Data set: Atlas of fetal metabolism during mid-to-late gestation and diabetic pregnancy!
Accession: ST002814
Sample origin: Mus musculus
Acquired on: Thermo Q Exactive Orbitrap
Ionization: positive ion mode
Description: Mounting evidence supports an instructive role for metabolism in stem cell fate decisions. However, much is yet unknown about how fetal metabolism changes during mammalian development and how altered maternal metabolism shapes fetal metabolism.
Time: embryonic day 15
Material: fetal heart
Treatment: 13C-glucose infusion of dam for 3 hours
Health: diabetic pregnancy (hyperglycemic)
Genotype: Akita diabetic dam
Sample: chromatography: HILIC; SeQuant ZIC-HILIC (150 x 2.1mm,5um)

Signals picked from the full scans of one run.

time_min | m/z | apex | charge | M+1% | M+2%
1.36 | 532.355 | 9.2e5 | - | - | -
1.41 | 504.324 | 6.7e7 | 1 | 32 | 5
1.41 | 654.332 | 5.1e7 | 1 | 37 | 8
1.41 | 637.304 | 3.3e6 | 1 | 43 | -
1.41 | 72.703 | 2.9e6 | - | - | -
1.41 | 904.590 | 2.2e6 | 1 | 49 | -
1.41 | 487.297 | 1.7e6 | 1 | 33 | -
1.41 | 294.861 | 1.6e6 | - | - | -
1.41 | 389.254 | 1.3e6 | 3 | 72 | -
1.41 | 836.544 | 1.2e6 | 1 | 55 | -
1.41 | 72.814 | 1.0e6 | - | - | -
1.41 | 351.243 | 9.5e5 | 3 | 71 | -
1.41 | 672.342 | 9.5e5 | 1 | 36 | -
1.41 | 583.377 | 5.3e5 | - | - | -
1.41 | 292.192 | 5.3e5 | - | - | -
1.41 | 801.551 | 5.0e5 | - | - | -
1.41 | 812.544 | 4.8e5 | - | - | -
1.41 | 702.213 | 4.3e5 | - | - | -
1.41 | 363.238 | 4.0e5 | - | - | -
1.41 | 788.544 | 2.9e5 | - | - | -
1.45 | 918.577 | 7.4e6 | 1 | 57 | 20
1.45 | 638.337 | 3.3e6 | 1 | 37 | -
1.45 | 780.553 | 2.2e6 | 1 | 48 | -
1.45 | 830.569 | 1.9e6 | 1 | 57 | -
1.45 | 338.341 | 1.3e6 | - | - | -
1.45 | 902.578 | 1.3e6 | 1 | 54 | -
1.45 | 441.788 | 1.2e6 | 2 | 52 | -
1.45 | 256.850 | 1.1e6 | 3 | 67 | -
1.45 | 724.528 | 1.1e6 | 1 | 48 | -
1.45 | 764.521 | 1.1e6 | 1 | 52 | -
1.45 | 854.569 | 1.1e6 | 1 | 52 | -
1.45 | 86.951 | 9.4e5 | - | - | -
1.45 | 680.480 | 8.0e5 | 1 | 38 | -
1.45 | 804.553 | 7.6e5 | 1 | 64 | -
1.45 | 740.522 | 7.3e5 | - | - | -
1.45 | 84.285 | 6.4e5 | - | - | -
1.45 | 750.542 | 6.3e5 | - | - | -
1.45 | 858.599 | 5.7e5 | - | - | -
1.45 | 790.535 | 5.5e5 | - | - | -
1.45 | 856.583 | 5.2e5 | - | - | -
